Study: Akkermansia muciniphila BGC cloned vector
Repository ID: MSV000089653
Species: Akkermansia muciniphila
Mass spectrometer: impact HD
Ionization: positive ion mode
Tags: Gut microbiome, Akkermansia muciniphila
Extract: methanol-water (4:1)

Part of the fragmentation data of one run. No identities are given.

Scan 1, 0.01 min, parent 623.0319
289.943|59
331.953|85
351.960|63
393.970|161
395.964|38
413.976|112
415.973|108
455.987|142
475.994|163
477.989|319
540.005|803
541.008|99
558.016|264
623.032|1000

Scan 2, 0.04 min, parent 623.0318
289.944|65
331.954|93
351.959|62
393.971|152
413.977|118
415.973|125
455.986|128
457.985|50
475.992|189
477.989|290
540.006|816
541.010|91
558.017|256
623.032|1000

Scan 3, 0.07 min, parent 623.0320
289.944|54
331.953|84
351.961|60
393.970|160
413.978|98
415.972|118
455.987|135
457.983|45
475.994|178
477.989|305
540.006|782
541.009|93
558.016|275
623.032|1000

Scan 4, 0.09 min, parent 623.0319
289.943|56
331.953|93
351.960|68
393.970|171
413.977|114
415.972|94
455.987|164
457.984|57
475.993|161
477.990|302
540.005|794
541.009|99
558.015|249
623.032|1000

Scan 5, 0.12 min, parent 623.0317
289.943|55
331.953|93
351.960|70
393.970|157
413.977|132
415.972|99
455.987|153
457.985|53
475.993|167
477.989|300
540.006|838
541.008|93
558.016|270
623.032|1000

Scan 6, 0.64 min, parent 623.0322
289.942|41
331.955|84
351.958|53
393.971|177
413.977|109
415.972|111
455.986|136
457.982|44
475.994|172
477.990|293
540.007|810
541.008|83
558.015|257
623.032|1000

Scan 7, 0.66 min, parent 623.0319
289.943|45
331.953|90
351.961|61
393.970|167
413.976|109
415.972|118
455.987|140
457.985|49
475.994|157
477.990|287
540.006|813
541.008|91
558.017|267
623.032|1000

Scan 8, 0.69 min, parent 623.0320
289.944|55
331.954|90
351.960|53
393.969|159
413.975|114
415.974|113
455.987|178
457.983|53
475.994|173
477.989|303
540.005|811
541.009|101
558.017|283
623.032|1000

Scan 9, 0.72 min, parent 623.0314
289.942|41
331.954|72
351.960|55
393.971|167
413.978|89
415.973|83
455.988|151
457.979|36
475.993|159
477.989|268
540.006|764
541.008|89
558.016|253
623.032|1000

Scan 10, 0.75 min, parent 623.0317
289.943|60
331.954|95
351.960|66
393.971|165
413.978|107
415.972|100
455.989|173
457.981|48
475.993|161
477.988|300
540.005|847
541.008|109
558.015|315
623.032|1000

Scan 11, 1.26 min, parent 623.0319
331.954|88
351.960|55
353.955|45
393.971|164
413.975|102
415.972|122
455.988|174
457.985|50
475.994|163
477.989|314
540.005|817
541.010|99
558.016|311
623.033|1000

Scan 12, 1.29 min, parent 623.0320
289.943|58
331.953|86
351.962|73
353.956|45
393.971|161
413.977|123
415.972|114
455.986|173
475.993|166
477.989|328
540.005|785
541.009|112
558.015|277
623.032|1000

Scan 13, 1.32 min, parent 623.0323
290.928|47
331.953|109
351.961|70
393.970|175
395.966|46
413.977|129
415.973|108
455.988|165
475.994|182
477.990|315
540.006|821
541.009|103
558.017|314
623.032|1000

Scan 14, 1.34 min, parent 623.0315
289.944|56
331.953|109
351.959|58
393.970|160
413.977|111
415.972|121
455.987|161
457.983|56
475.993|176
477.990|294
540.006|836
541.010|103
558.016|260
623.033|1000

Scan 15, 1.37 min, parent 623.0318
331.952|96
351.961|59
353.955|42
393.970|162
413.978|115
415.973|117
455.988|130
457.982|46
475.993|165
477.989|326
540.006|809
541.008|104
558.016|260
623.032|1000

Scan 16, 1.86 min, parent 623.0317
289.943|53
331.954|83
351.960|61
393.971|152
413.978|100
415.974|104
455.987|126
457.983|45
475.995|168
477.989|270
540.006|761
541.008|73
558.016|259
623.032|1000

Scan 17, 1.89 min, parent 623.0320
289.944|49
331.954|87
351.961|59
393.971|176
413.978|111
415.972|120
455.986|150
457.983|57
475.993|163
477.989|324
540.006|836
541.009|111
558.016|271
623.033|1000

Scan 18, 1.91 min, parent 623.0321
289.942|55
331.954|96
351.961|50
393.971|177
413.976|113
415.975|94
455.988|144
457.985|51
475.994|198
477.990|278
540.006|810
541.010|85
558.017|263
623.032|1000

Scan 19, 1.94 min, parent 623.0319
289.943|51
331.954|89
351.960|70
393.971|177
413.978|97
415.973|107
455.987|168
457.981|48
475.995|175
477.989|314
540.006|840
541.009|94
558.017|269
623.032|1000

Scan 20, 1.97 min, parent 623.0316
289.944|53
331.953|96
351.959|46
393.970|148
413.978|99
415.974|92
455.987|184
457.982|49
475.992|166
477.989|316
540.005|800
541.007|80
558.016|254
623.032|1000

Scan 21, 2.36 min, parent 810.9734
126.055|102
128.071|167
138.056|287
168.066|131
170.081|615
188.092|1000
189.096|83
204.088|137
218.066|236
405.150|135
421.146|261
423.161|72
608.229|339
609.232|103

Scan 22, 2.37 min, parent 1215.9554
138.056|95
168.066|94
170.082|368
188.092|950
204.087|130
218.067|146
405.151|236
421.146|402
422.149|94
423.160|149
608.231|1000
609.232|269
795.317|81
811.309|83

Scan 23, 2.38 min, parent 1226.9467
138.057|209
168.066|154
170.081|479
188.092|985
189.094|143
204.089|244
218.065|113
405.148|206
421.144|400
423.162|198
608.231|1000
609.236|302
630.210|366
833.295|273

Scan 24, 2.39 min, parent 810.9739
126.055|125
128.071|198
138.056|371
168.066|165
170.082|671
188.092|1000
189.096|103
204.087|137
218.066|265
405.149|128
421.146|269
423.164|76
608.228|275
609.233|83

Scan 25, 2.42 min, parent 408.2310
70.067|51
102.057|50
129.104|130
171.152|108
213.124|1000
214.126|53
217.120|45

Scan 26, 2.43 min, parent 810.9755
126.056|145
128.071|138
138.057|227
168.070|154
170.081|609
188.093|1000
189.095|110
204.088|117
218.069|172
405.153|181
421.149|210
608.237|267
609.235|109
650.246|89

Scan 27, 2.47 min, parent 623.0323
289.944|44
331.955|81
351.960|50
393.970|167
413.977|103
415.971|96
455.987|162
457.983|59
475.993|167
477.989|313
540.006|787
541.007|87
558.017|254
623.032|1000

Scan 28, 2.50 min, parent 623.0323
289.946|41
331.955|78
351.961|57
393.971|168
413.977|96
415.972|94
455.988|129
457.986|39
475.997|156
477.989|279
540.006|757
541.010|100
558.017|227
623.032|1000

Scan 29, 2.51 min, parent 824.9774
126.054|129
128.070|86
138.054|219
168.066|114
170.081|375
171.085|68
188.092|1000
189.095|69
218.068|116
405.153|154
421.141|190
608.233|223
609.235|67
650.230|67

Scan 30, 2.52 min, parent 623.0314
289.942|54
331.956|86
351.961|72
353.956|51
393.970|170
413.975|110
415.972|110
455.988|140
475.995|188
477.989|328
540.006|841
541.009|92
558.015|262
623.032|1000
